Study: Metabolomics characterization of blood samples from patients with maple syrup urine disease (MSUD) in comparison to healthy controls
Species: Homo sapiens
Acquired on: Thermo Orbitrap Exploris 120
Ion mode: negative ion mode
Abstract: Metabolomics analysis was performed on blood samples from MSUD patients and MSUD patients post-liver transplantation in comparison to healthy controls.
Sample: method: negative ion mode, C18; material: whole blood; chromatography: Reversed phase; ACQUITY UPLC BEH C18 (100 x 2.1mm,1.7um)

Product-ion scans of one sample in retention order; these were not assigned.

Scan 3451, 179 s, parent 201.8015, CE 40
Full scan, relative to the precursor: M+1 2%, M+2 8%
51.000:4 123.876:10 129.003:21 156.999:25 158.846:3 164.806:6 164.835:100 166.832:36 201.801:71

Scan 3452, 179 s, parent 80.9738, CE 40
80.916:100

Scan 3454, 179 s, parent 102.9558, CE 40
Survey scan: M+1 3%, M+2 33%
70.053:73 74.992:100 86.949:76

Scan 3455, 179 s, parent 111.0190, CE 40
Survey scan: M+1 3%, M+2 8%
80.155:21 111.019:100

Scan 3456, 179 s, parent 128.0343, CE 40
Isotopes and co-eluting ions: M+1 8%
58.224:13 88.039:12 128.034:100

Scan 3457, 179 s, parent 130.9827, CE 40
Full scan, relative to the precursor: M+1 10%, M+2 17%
80.069:28 102.988:100 115.919:31

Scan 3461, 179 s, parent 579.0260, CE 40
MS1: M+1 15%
78.958:100 96.969:12 111.019:29 149.157:8 158.924:78 211.949:31 254.993:19 272.959:15 303.101:40 323.028:28 402.987:49 579.028:60

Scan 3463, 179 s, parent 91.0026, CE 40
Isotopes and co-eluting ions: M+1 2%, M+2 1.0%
69.527:93 72.505:100

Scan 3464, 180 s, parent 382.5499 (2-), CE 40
56.776:10 64.394:9 67.044:9 76.566:11 78.958:100 114.204:11 134.047:71 158.926:12 303.090:15 382.551:13 446.379:12

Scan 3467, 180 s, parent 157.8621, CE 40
61.987:4 70.998:11 86.993:21 102.988:34 103.989:2 114.988:21 122.894:3 125.872:9 127.870:3 130.983:100 131.984:7 157.862:14

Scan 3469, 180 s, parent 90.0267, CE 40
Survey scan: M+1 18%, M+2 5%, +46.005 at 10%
89.924:13 90.027:100

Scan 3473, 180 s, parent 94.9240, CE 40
78.958:100 79.956:10 94.924:10

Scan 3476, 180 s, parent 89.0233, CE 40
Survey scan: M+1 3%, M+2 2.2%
71.013:2 87.008:2 89.023:100

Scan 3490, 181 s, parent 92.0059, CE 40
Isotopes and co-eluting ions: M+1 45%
61.254:100

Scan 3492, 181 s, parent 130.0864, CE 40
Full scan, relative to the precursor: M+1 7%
88.040:9 102.988:31 130.086:100

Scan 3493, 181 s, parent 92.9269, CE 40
55.920:12 60.805:12 78.637:12 80.067:13 84.187:14 92.927:100

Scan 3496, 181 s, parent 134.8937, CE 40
59.033:3 62.051:3 92.024:80 99.925:7 133.015:3 134.894:100

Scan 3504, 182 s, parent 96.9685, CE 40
78.958:100 79.956:8

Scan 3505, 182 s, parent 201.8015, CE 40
116.927:3 123.876:10 129.003:21 146.000:3 156.999:32 164.835:100 164.867:6 166.832:34 201.802:66

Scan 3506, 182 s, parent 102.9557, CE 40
60.438:100 82.988:82

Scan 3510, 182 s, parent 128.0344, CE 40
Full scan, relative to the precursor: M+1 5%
66.060:13 88.038:14 128.034:100

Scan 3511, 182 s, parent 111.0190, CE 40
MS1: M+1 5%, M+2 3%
63.331:16 111.019:100

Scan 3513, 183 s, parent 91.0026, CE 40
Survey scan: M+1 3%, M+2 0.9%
90.932:100 91.027:68

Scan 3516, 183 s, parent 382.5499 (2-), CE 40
78.958:100 83.761:7 96.968:10 125.134:8 134.046:85 158.924:14 206.068:16 213.332:16 213.373:7 303.113:22 568.214:7 580.034:7 686.134:10 742.937:8

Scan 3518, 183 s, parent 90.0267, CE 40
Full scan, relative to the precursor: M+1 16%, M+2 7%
90.027:100

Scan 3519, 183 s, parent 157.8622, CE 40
61.987:4 70.998:11 86.993:19 102.988:32 114.988:18 125.872:8 127.869:4 130.983:100 131.003:2 131.984:6 141.868:2 157.863:13

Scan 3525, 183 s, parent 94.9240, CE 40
78.958:100 79.956:9 94.924:10

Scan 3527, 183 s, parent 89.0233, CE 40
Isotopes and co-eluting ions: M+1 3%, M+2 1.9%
71.012:3 87.008:2 89.023:100

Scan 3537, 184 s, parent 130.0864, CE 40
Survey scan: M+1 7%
88.039:8 102.987:27 130.086:100

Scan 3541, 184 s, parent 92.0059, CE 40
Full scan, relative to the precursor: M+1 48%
53.720:100 78.255:86

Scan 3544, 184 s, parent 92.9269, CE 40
76.763:11 92.927:100

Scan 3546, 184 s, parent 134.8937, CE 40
92.024:78 92.935:3 99.925:4 134.894:100

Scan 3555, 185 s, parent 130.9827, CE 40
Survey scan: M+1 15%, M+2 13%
58.372:32 102.988:100 103.235:36 115.920:51

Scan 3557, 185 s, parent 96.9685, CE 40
78.958:100 79.956:10

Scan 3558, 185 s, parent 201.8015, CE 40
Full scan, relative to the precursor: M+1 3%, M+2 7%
80.079:3 123.876:9 123.897:3 129.003:21 130.003:3 135.031:3 156.999:27 164.835:100 164.867:6 166.833:35 166.863:5 201.802:66

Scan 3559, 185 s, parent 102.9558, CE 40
59.270:94 59.531:93 74.993:100

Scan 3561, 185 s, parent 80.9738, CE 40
56.659:100

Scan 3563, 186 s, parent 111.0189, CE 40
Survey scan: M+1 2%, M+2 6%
111.019:100

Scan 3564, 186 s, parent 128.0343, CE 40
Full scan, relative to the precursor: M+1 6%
107.280:11 128.035:100

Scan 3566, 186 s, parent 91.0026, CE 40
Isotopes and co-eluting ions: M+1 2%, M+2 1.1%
87.726:100

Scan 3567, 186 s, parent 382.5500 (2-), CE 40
71.012:7 78.958:34 115.002:13 134.046:100 135.048:6 158.923:5 162.077:10 206.067:39 213.342:6 250.060:4 266.086:6 303.061:6 303.131:4 382.548:6

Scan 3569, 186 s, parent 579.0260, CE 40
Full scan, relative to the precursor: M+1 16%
78.958:100 96.969:25 111.019:43 158.924:85 189.980:10 254.991:20 272.958:18 318.897:10 323.028:27 402.996:78 579.033:54

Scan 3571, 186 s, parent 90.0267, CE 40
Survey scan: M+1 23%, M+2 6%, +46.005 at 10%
90.027:100

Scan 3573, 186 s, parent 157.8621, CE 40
61.987:4 70.998:6 86.993:17 102.988:38 103.989:2 114.988:13 125.872:8 127.869:3 130.983:100 131.983:6 157.862:13

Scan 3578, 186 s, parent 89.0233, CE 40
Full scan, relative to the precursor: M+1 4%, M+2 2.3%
71.013:3 87.008:2 89.023:100

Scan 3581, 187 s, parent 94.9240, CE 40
78.958:100 79.956:8 90.101:2 94.923:9

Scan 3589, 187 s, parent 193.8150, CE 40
146.971:3 148.966:2 158.846:11 160.841:100 193.815:4

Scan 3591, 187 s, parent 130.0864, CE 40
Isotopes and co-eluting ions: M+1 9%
102.987:29 130.086:100

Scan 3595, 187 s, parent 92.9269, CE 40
80.556:13 92.927:100

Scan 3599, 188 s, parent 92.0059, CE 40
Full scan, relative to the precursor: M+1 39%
70.372:100

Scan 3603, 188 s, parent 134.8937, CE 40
92.024:62 99.925:5 120.957:3 134.894:100

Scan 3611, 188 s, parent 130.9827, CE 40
102.987:100 115.920:55

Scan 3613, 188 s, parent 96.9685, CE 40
78.958:100 79.956:10

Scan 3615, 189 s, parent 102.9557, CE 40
65.138:100

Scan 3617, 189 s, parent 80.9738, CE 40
80.916:100

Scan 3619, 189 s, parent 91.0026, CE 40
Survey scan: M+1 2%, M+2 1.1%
77.358:100

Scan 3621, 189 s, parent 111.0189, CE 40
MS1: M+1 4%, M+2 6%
53.801:16 59.210:16 63.304:16 111.019:100

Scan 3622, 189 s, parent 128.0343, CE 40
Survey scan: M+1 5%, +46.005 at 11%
80.081:13 128.035:100

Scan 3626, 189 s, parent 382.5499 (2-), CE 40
54.584:7 78.958:97 115.003:10 134.046:100 184.846:7 206.069:27 303.069:11 339.076:10 382.552:14 686.118:11

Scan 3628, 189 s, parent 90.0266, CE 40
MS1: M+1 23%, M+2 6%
72.210:17 90.027:100

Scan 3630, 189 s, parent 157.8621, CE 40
61.987:5 70.998:6 86.993:16 102.988:37 114.987:12 125.872:7 127.869:3 130.983:100 131.983:7 157.862:14

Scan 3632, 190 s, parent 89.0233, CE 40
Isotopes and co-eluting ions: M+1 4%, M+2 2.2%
71.013:2 80.077:1 87.007:2 89.023:100

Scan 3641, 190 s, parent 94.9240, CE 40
78.958:100 79.957:8 94.924:13

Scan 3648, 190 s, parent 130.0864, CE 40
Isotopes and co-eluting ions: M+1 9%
54.007:6 85.064:8 102.988:35 130.086:100

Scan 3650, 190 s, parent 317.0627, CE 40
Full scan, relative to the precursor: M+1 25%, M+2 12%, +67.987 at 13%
96.008:20 111.987:13 132.015:20 139.984:28 157.994:91 160.011:29 203.084:16 243.065:22 271.058:77 272.058:29 289.066:36 290.077:15 301.084:25 317.064:100

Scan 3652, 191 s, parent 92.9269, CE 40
65.508:11 92.927:100

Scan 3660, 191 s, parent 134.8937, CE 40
92.024:40 93.027:3 99.925:3 134.894:100

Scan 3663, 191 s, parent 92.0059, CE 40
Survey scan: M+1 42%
66.255:92 78.449:100 83.323:87

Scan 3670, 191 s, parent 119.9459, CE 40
61.987:100 92.959:33

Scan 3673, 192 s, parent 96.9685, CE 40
74.010:3 78.958:100 79.956:11

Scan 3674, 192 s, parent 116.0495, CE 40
73.029:7 99.925:100 100.925:11 116.050:71

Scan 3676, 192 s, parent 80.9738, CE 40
50.058:93 66.041:100 76.053:99

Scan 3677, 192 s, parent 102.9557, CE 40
74.993:100 80.147:85

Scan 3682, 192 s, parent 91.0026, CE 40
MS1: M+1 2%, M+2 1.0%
82.101:100

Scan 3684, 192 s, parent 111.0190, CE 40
110.925:25 111.019:100

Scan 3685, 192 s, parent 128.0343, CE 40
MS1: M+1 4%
53.772:10 128.034:100

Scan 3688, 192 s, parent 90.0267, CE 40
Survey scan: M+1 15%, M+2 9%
90.027:100

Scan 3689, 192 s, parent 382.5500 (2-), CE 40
60.415:10 71.754:10 78.958:98 134.046:100 137.033:10 206.069:19 211.950:12 211.991:29 303.080:41 303.151:10 368.712:10 517.506:10 686.151:16 727.663:10

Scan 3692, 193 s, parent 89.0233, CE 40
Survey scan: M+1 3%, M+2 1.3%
71.013:3 87.008:2 89.023:100

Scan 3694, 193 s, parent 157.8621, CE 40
61.987:4 70.998:11 86.993:19 100.933:3 102.988:31 103.989:3 114.988:19 115.919:2 122.893:3 125.872:9 127.869:4 130.983:100 131.984:7 157.863:13

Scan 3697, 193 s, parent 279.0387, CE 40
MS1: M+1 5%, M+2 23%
130.906:49 164.925:63 165.938:59 167.840:44 243.060:100 279.042:79

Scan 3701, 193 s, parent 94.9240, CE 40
78.958:100 79.944:3 79.956:8 94.924:16

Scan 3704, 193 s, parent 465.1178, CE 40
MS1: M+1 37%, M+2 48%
66.035:8 129.954:19 147.965:50 185.006:12 221.058:9 261.027:22 279.039:23 407.737:8 465.123:100

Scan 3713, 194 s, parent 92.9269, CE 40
56.480:12 92.927:100

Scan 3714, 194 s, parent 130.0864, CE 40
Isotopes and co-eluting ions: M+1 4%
88.039:15 102.987:10 130.086:100

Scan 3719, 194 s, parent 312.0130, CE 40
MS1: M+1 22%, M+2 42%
83.993:7 111.987:14 125.015:6 139.983:25 157.994:100 158.996:11 159.991:7 181.006:6 198.032:8 217.985:11 219.999:10 238.012:12 303.096:7 312.014:82

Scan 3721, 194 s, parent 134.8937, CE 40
55.079:1 65.013:1 92.024:23 99.925:4 122.937:1 134.894:100

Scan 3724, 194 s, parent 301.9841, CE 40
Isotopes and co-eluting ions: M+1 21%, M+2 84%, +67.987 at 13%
92.958:9 101.959:12 129.955:30 131.952:10 147.964:77 149.962:15 192.006:11 217.987:47 218.988:10 220.003:32 221.999:8 238.014:31 273.989:11 301.984:100

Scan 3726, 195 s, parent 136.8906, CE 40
94.929:3 99.924:6 110.924:11 136.891:100

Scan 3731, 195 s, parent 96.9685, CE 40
78.958:100 79.956:11

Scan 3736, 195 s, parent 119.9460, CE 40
50.636:7 61.987:100 71.657:7 92.957:9 105.964:7
